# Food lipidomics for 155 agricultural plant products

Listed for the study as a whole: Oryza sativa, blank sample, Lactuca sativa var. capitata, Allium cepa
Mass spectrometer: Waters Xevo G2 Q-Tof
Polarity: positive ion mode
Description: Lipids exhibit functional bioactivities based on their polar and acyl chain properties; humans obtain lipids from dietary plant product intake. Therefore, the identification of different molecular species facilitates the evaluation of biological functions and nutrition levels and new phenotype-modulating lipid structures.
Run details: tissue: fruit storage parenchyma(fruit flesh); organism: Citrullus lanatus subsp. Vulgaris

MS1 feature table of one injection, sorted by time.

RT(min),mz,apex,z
12.39,183.153,7.4e2,-
12.39,111.093,3.9e2,-
12.39,449.336,3.2e2,-
12.40,436.332,6.0e2,-
12.40,199.168,4.2e2,-
12.40,427.387,3.1e2,-
12.40,139.123,6.7e2,-
12.40,155.121,5.3e2,-
12.40,156.116,3.6e2,-
12.41,156.139,4.2e2,-
12.41,170.158,4.2e2,-
12.42,167.033,3.6e2,-
12.43,149.929,9.0e2,-
12.43,151.123,7.8e2,-
12.43,142.124,6.0e2,-
12.44,427.384,7.2e2,-
12.44,392.286,6.6e2,-
12.44,171.144,6.1e2,-
12.44,419.309,4.2e2,-
12.44,199.172,4.0e2,-
12.44,536.437,4.2e2,-
12.47,163.134,4.0e2,-
12.47,301.220,4.5e2,-
12.47,213.184,3.9e2,-
12.47,419.313,3.0e2,-
12.47,114.092,5.3e2,-
12.47,129.103,5.1e2,-
12.47,146.116,4.6e2,-
12.47,239.148,3.6e2,-
12.48,450.354,6.4e2,-
12.48,155.120,6.2e2,-
12.48,171.155,4.9e2,-
12.48,536.444,3.1e2,-
12.49,209.081,3.2e2,-
12.49,190.961,9.5e2,-
12.49,427.373,5.1e2,-
12.50,158.156,5.7e2,-
12.50,392.291,7.3e2,-
12.51,392.282,6.4e2,-
12.51,190.957,1.0e3,-
12.51,146.119,4.2e2,-
12.52,151.125,7.2e2,-
12.52,338.340,3.6e2,-
12.52,184.168,3.1e2,-
12.52,155.105,2.9e2,-
12.53,301.216,5.0e2,-
12.53,427.384,4.9e2,-
12.53,427.361,4.2e2,-
12.53,184.142,4.0e2,-
12.54,129.099,5.0e2,-
12.54,170.157,4.1e2,-
12.54,155.118,6.5e2,-
12.54,171.148,6.2e2,-
12.55,183.149,1.1e3,-
12.55,371.312,4.8e2,-
12.55,125.111,3.7e2,-
12.56,129.103,5.2e2,-
12.56,167.034,4.2e2,-
12.57,199.169,3.5e2,-
12.57,170.152,3.4e2,-
12.57,171.144,5.6e2,-
12.57,155.113,5.4e2,-
12.58,137.107,3.2e2,-
12.58,198.155,3.1e2,-
12.59,151.122,8.0e2,-
12.60,114.090,5.2e2,-
12.60,251.179,3.5e2,-
12.61,137.103,4.9e2,-
12.61,427.377,5.6e2,-
12.61,188.200,3.3e2,-
12.62,207.162,6.2e2,-
12.64,142.121,8.7e2,-
12.64,155.109,6.0e2,-
12.64,392.291,4.7e2,-
12.64,156.120,3.4e2,-
12.65,129.106,6.1e2,-
12.65,279.160,2.9e2,-
12.65,172.167,3.2e2,-
12.66,142.125,4.3e2,-
12.66,183.153,8.0e2,-
12.66,170.157,4.9e2,-
12.66,156.134,3.4e2,-
12.67,199.174,3.3e2,-
12.68,301.218,4.2e2,-
12.68,114.094,3.4e2,-
12.71,147.933,9.1e2,-
12.71,199.171,3.8e2,-
12.71,167.036,4.1e2,-
12.72,198.162,4.1e2,-
12.73,207.157,3.7e2,-
12.73,392.286,3.1e2,-
12.74,177.054,3.9e2,-
12.74,114.091,3.7e2,-
12.74,146.119,3.0e2,-
12.74,716.522,3.0e2,-
12.75,391.278,8.9e2,-
12.75,149.025,5.6e2,-
12.75,209.158,3.3e2,-
12.76,199.166,4.4e2,-
12.76,199.171,2.9e2,-
12.77,155.118,6.6e2,-
12.77,139.122,5.7e2,-
12.77,149.022,4.2e2,-
12.77,158.154,3.3e2,-
12.77,207.161,3.2e2,-
12.78,183.144,4.1e2,-
12.78,213.159,3.2e2,-
12.78,155.124,4.8e2,-
12.79,690.507,4.0e2,-
12.79,207.165,3.7e2,-
12.80,125.108,4.1e2,-
12.80,513.833,3.2e2,-
12.81,391.286,5.0e2,-
12.81,207.156,3.8e2,-
12.81,169.133,9.6e2,-
12.83,128.109,7.8e2,-
12.83,234.055,6.9e2,-
12.83,541.887,6.4e2,-
12.84,171.146,5.6e2,-
12.84,114.093,3.6e2,-
12.84,139.046,6.3e2,-
12.84,142.123,3.9e2,-
12.86,199.172,4.0e2,-
12.86,156.142,3.6e2,-
12.86,170.128,1.0e3,-
12.86,169.136,8.1e2,-
12.87,172.154,3.2e2,-
12.87,234.058,4.4e2,-
12.87,391.292,4.1e2,-
12.89,391.285,3.3e2,-
12.89,155.119,3.2e2,-
12.89,258.115,3.5e2,-
12.90,200.057,4.4e2,-
12.90,118.088,5.1e2,-
12.90,129.104,3.8e2,-
12.91,690.508,4.4e2,-
12.91,207.157,4.1e2,-
12.91,147.932,9.4e2,-
12.91,142.121,5.6e2,-
12.92,155.113,3.0e2,-
12.92,129.099,5.2e2,-
12.93,114.095,4.6e2,-
12.94,234.055,9.6e2,-
12.94,407.039,4.5e2,-
12.94,146.115,4.4e2,-
12.94,197.005,3.5e2,-
12.94,215.027,6.5e2,-
12.94,199.175,4.5e2,-
12.94,151.124,3.3e2,-
12.95,188.957,7.0e2,-
12.95,498.846,3.4e2,-
12.95,688.482,2.9e2,-
12.96,555.889,5.7e2,-
12.96,481.813,4.3e2,-
12.97,555.871,5.3e2,-
12.97,147.928,9.0e2,-
12.97,234.059,5.1e2,-
12.97,128.104,2.9e2,-
12.98,158.151,5.2e2,-
12.99,391.285,4.8e2,-
12.99,205.070,3.0e2,-
12.99,207.160,3.0e2,-
13.01,139.998,3.9e2,-
13.01,183.149,3.7e2,-
13.02,151.120,3.1e2,-
13.02,129.102,4.5e2,-
13.04,186.045,5.8e2,-
13.04,128.107,3.9e2,-
13.05,170.132,7.5e2,-
13.05,169.134,4.5e2,-
13.06,207.157,3.3e2,-
13.06,167.011,2.9e2,-
13.07,258.121,3.2e2,-
13.07,149.026,4.6e2,-
13.07,183.144,3.9e2,-
13.07,142.126,3.5e2,-
13.09,205.071,3.9e2,-
13.10,186.045,3.2e2,-
13.10,146.974,3.2e2,-
13.11,200.062,7.4e2,-
13.14,155.976,5.0e2,-
13.14,391.282,3.1e2,-
13.15,161.082,3.0e2,-
13.15,199.003,3.4e2,-
13.16,197.002,6.5e2,-
13.17,169.132,6.2e2,-
13.18,183.146,2.9e2,-
13.19,188.958,1.1e3,-
13.19,182.992,6.3e2,-
13.19,190.959,1.1e3,-
13.19,129.105,2.9e2,-
13.20,171.150,8.2e2,-
13.21,258.119,3.4e2,-
13.22,147.928,7.5e2,-
13.22,190.956,7.7e2,-
13.23,169.136,5.5e2,-
13.25,155.117,6.9e2,-
13.25,207.158,2.9e2,-
13.25,190.960,1.0e3,-
13.28,146.982,1.0e3,-
13.28,197.006,4.6e2,-
13.28,169.139,3.3e2,-
13.29,103.956,3.6e2,-
13.31,171.139,2.9e2,-
13.32,182.982,5.2e2,-
13.33,128.114,4.3e2,-
13.33,215.022,3.2e2,-
13.34,128.109,4.6e2,-
13.34,391.285,3.3e2,-
13.36,171.149,8.2e2,-
13.36,207.161,5.0e2,-
13.38,155.975,3.7e2,-
13.38,147.932,1.0e3,-
13.39,182.988,3.9e2,-
13.40,185.123,6.1e2,-
13.40,103.957,3.8e2,-
13.40,142.121,3.6e2,-
13.41,169.134,3.5e2,-
13.42,207.154,3.4e2,-
13.42,190.958,9.1e2,-
13.43,170.129,8.3e2,-
13.43,155.976,3.5e2,-
13.43,147.934,9.4e2,-
13.43,196.998,5.1e2,-
13.44,103.958,3.9e2,-
13.45,190.961,7.5e2,-
13.45,128.106,3.4e2,-
13.45,169.130,3.3e2,-
13.46,188.958,1.1e3,-
13.46,171.151,1.0e3,-
13.46,182.991,2.9e2,-
13.46,197.004,6.8e2,-
13.47,114.092,3.2e2,-
13.48,170.132,4.9e2,-
13.52,149.937,5.1e2,-
13.53,140.000,3.2e2,-
13.54,182.986,3.9e2,-
13.54,190.962,5.1e2,-
13.55,169.138,3.8e2,-
13.55,169.133,4.3e2,-
13.56,197.001,5.2e2,-
13.56,128.106,3.6e2,-
13.56,139.120,3.0e2,-
13.57,188.958,9.9e2,-
13.58,197.005,5.4e2,-
13.58,182.986,2.9e2,-
13.60,170.127,8.1e2,-
13.61,155.974,4.9e2,-
13.61,155.121,2.9e2,-
13.62,190.959,1.0e3,-
13.63,169.137,2.9e2,-
13.64,258.121,3.2e2,-
13.65,197.003,5.6e2,-
13.66,188.959,8.6e2,-
13.68,182.989,3.7e2,-
13.70,183.145,4.0e2,-
13.70,183.151,3.8e2,-
13.72,197.003,5.8e2,-
13.72,155.109,3.4e2,-
13.72,149.023,3.0e2,-
13.74,185.154,6.1e2,-
13.75,199.171,5.0e2,-
13.78,169.137,3.4e2,-
13.78,128.105,4.5e2,-
13.78,200.061,3.5e2,-
13.79,169.131,6.3e2,-
13.79,207.164,3.1e2,-
13.80,129.103,3.4e2,-
13.80,182.988,3.8e2,-
13.81,197.006,5.6e2,-
13.82,129.099,3.8e2,-
13.82,182.982,3.2e2,-
13.83,190.958,8.1e2,-
13.83,155.973,4.2e2,-
13.86,171.155,4.1e2,-
13.86,128.107,3.7e2,-
13.86,183.146,2.9e2,-
13.87,197.003,4.5e2,-
13.89,146.980,5.5e2,-
13.89,169.135,4.6e2,-
13.89,182.989,3.1e2,-
13.90,188.959,8.6e2,-
13.90,197.004,5.8e2,-
13.90,151.119,3.1e2,-
13.91,182.983,2.9e2,-
13.91,213.195,5.8e2,-
13.92,170.133,5.8e2,-
13.93,234.052,4.3e2,-
13.94,170.128,6.0e2,-
13.94,149.022,3.1e2,-
13.95,196.999,5.8e2,-
13.95,169.137,5.6e2,-
13.95,151.123,3.7e2,-
13.96,144.980,8.5e2,-
13.98,182.988,3.3e2,-
14.00,188.963,7.0e2,-
14.01,147.930,9.7e2,-
14.01,197.001,5.6e2,-
14.01,128.108,3.0e2,-
14.02,149.929,8.2e2,-
14.02,197.003,6.9e2,-
14.03,188.959,9.7e2,-
14.03,146.982,6.2e2,-
14.03,182.983,3.4e2,-
14.04,149.932,1.1e3,-
14.05,144.984,1.1e3,-
14.08,171.148,1.0e3,-
14.11,169.135,4.9e2,-
14.12,391.280,3.6e2,-
14.12,129.102,2.9e2,-
14.12,170.130,9.8e2,-
14.15,190.958,9.3e2,-
14.16,196.999,4.4e2,-
14.16,137.038,3.3e2,-
14.16,188.958,9.2e2,-
14.19,190.961,6.3e2,-
14.19,198.097,3.0e2,-
14.20,213.186,3.6e2,-
14.20,171.150,8.1e2,-
14.20,144.978,3.9e2,-
14.20,199.176,3.2e2,-
14.21,156.138,3.3e2,-
14.23,207.153,3.1e2,-
14.25,128.107,3.9e2,-
14.26,199.165,3.7e2,-
14.26,171.153,7.7e2,-
14.27,155.975,5.4e2,-
14.27,146.982,4.9e2,-
14.28,129.104,3.2e2,-
14.29,197.003,5.7e2,-
14.29,146.975,4.1e2,-
14.29,207.161,3.8e2,-
14.30,128.105,3.9e2,-
14.31,147.929,1.0e3,-
14.31,199.170,3.8e2,-
14.32,144.984,8.4e2,-
14.32,170.129,9.4e2,-
14.32,183.146,6.0e2,-
14.33,207.156,5.1e2,-
14.33,146.977,3.3e2,-
14.33,169.128,3.3e2,-
14.34,190.961,8.4e2,-
14.35,169.136,5.6e2,-
14.36,197.007,6.1e2,-
14.40,258.120,2.9e2,-
14.40,190.956,9.1e2,-
14.40,170.130,8.4e2,-
14.40,146.979,4.0e2,-
14.45,213.185,3.0e2,-
14.45,149.025,3.5e2,-
14.47,182.987,3.7e2,-
